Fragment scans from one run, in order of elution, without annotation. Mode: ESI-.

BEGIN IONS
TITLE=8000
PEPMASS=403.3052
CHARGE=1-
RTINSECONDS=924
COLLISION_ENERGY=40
159.0450 32
283.2663 100
302.2750 50
302.3092 69
395.7860 36
END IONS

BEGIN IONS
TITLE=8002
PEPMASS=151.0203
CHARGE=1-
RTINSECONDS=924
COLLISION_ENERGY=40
108.0224 7
118.9000 9
131.0145 100
132.0135 41
136.0178 16
151.0226 9
END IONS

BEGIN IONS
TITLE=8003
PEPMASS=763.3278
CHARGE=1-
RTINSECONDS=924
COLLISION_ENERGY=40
83.0145 11
274.8818 100
302.2786 31
302.3122 14
501.0915 35
519.1044 18
589.6345 12
END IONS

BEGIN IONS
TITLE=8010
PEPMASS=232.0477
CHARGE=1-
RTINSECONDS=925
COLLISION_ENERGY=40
59.0140 47
73.7586 11
79.4354 12
82.7104 12
124.4374 15
142.9258 12
232.0476 100
END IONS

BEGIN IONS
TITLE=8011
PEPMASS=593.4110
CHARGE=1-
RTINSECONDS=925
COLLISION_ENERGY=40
91.8850 100
130.9145 97
163.0421 90
302.2788 99
END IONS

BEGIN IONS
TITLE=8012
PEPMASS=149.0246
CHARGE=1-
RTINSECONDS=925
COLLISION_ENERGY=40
79.8092 89
87.4807 100
92.6060 94
107.5808 100
END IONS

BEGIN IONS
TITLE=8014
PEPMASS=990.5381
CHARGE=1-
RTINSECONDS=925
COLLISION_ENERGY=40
84.9033 34
108.0942 27
113.0274 33
138.0284 32
302.2845 100
395.7938 32
443.4150 31
501.0905 81
502.0911 94
728.2985 37
746.3068 53
860.8364 32
END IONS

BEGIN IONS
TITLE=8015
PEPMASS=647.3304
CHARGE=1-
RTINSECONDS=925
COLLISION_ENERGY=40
111.8693 39
149.1288 35
271.8497 37
275.7402 38
345.1812 34
424.4941 38
633.3054 40
647.3318 100
END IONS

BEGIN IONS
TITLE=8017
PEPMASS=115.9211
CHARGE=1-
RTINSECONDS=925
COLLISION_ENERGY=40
99.9261 39
100.9262 1
115.9210 100
END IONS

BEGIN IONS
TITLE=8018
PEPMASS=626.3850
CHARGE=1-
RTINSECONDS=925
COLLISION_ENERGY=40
59.0140 14
210.9559 8
302.2981 9
309.2989 4
363.1507 19
364.1509 29
365.1305 5
366.1302 8
381.1605 76
382.1619 100
565.5384 9
566.5383 7
626.3846 38
END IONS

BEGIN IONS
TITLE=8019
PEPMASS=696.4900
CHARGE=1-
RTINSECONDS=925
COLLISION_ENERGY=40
82.9728 24
115.9209 100
199.0968 32
302.2849 28
436.2032 30
END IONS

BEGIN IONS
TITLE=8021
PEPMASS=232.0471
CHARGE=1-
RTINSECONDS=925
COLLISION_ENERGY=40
59.0140 47
80.9701 12
142.9253 18
186.9545 12
232.0467 100
END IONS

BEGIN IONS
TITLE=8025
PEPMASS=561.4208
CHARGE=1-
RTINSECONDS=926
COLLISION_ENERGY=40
84.0593 13
88.9022 13
302.2829 20
310.1418 15
387.6609 12
561.4203 100
END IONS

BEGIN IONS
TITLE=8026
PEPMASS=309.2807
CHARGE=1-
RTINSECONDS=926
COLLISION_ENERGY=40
77.3190 1
309.2804 100
END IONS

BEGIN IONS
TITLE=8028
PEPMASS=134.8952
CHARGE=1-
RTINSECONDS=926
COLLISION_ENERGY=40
86.9743 1
99.9262 5
107.8581 1
117.9194 1
120.9772 1
134.8951 100
END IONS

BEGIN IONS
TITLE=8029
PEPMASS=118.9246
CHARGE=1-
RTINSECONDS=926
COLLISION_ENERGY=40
99.9259 2
101.9243 4
118.9246 100
END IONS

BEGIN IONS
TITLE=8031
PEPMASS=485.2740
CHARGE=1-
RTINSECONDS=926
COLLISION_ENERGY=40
99.9268 7
115.9210 100
116.9290 91
152.9964 9
281.0246 7
302.3023 14
380.0184 6
481.1083 7
485.2703 21
END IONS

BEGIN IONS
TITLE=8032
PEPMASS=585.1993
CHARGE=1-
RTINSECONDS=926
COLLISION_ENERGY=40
80.9734 10
99.9262 60
118.8720 8
199.8534 12
200.8595 100
216.8540 11
302.2758 22
END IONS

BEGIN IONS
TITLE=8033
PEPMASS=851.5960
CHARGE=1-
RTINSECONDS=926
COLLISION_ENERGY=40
64.9636 12
85.0655 10
115.9211 11
137.1055 10
231.2528 10
251.0704 10
279.7251 12
302.3074 32
363.1479 16
506.1076 10
524.8030 11
591.3417 23
607.3725 100
817.5616 11
851.5984 65
END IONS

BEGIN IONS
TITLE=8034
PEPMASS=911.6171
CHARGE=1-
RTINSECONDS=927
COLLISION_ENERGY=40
119.8467 19
178.9524 24
261.0901 21
302.2927 100
607.3741 31
851.5811 26
END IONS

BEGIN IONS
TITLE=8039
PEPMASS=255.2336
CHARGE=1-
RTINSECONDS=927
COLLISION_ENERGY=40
116.9297 1
255.2338 100
END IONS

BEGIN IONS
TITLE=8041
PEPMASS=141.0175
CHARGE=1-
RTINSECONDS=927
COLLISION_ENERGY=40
54.3588 16
59.0140 100
62.4773 18
69.7394 20
81.8005 16
END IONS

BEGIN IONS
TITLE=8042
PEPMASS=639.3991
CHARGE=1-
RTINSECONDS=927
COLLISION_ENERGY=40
224.9713 4
302.2911 4
363.1499 36
379.1446 5
395.1756 100
607.3735 3
623.3649 3
639.3985 33
END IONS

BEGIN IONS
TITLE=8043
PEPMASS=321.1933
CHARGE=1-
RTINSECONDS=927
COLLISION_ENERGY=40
74.9910 4
76.9703 40
94.9811 9
134.9942 3
150.9894 8
186.0901 3
287.1506 5
302.2911 12
303.1826 43
303.2186 4
303.8779 3
304.1800 4
305.1618 9
321.1932 100
END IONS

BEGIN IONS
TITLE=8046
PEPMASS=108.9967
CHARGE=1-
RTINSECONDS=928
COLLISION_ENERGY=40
60.9752 5
76.9704 100
80.9760 3
90.9860 5
94.9810 21
108.9965 31
END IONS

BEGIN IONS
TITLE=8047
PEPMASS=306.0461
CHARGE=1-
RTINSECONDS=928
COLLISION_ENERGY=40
156.8610 55
174.0265 76
175.0222 81
203.0092 52
208.9833 63
288.0362 100
END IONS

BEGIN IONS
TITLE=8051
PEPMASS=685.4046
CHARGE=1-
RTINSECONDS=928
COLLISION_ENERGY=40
210.9566 6
270.9243 4
292.3085 3
363.1498 36
365.1276 8
381.1603 100
423.1143 4
625.3837 52
END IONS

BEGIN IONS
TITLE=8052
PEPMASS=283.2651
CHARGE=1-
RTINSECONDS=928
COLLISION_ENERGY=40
70.8154 1
283.2650 100
END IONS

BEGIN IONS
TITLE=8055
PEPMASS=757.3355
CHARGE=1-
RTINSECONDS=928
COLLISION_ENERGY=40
115.9211 100
130.9446 32
302.2700 9
302.3029 21
397.2762 8
498.1065 10
598.2933 8
END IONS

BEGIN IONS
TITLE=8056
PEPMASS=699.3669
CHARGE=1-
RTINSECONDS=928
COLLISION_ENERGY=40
88.9969 11
116.9796 11
229.1667 12
302.2929 22
363.1487 21
395.1786 20
423.1154 19
455.1392 31
639.3970 18
699.3646 100
END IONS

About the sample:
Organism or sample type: Mus musculus
Instrument: Thermo Q Exactive HF hybrid Orbitrap
Sample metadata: genotype: Shank3b knockout; material: anterior cingulate cortex; treatment: KO; chromatography: Reversed phase; Thermo Hypersil GOLD aQ (100 x 2.1mm,1.9um)
Title: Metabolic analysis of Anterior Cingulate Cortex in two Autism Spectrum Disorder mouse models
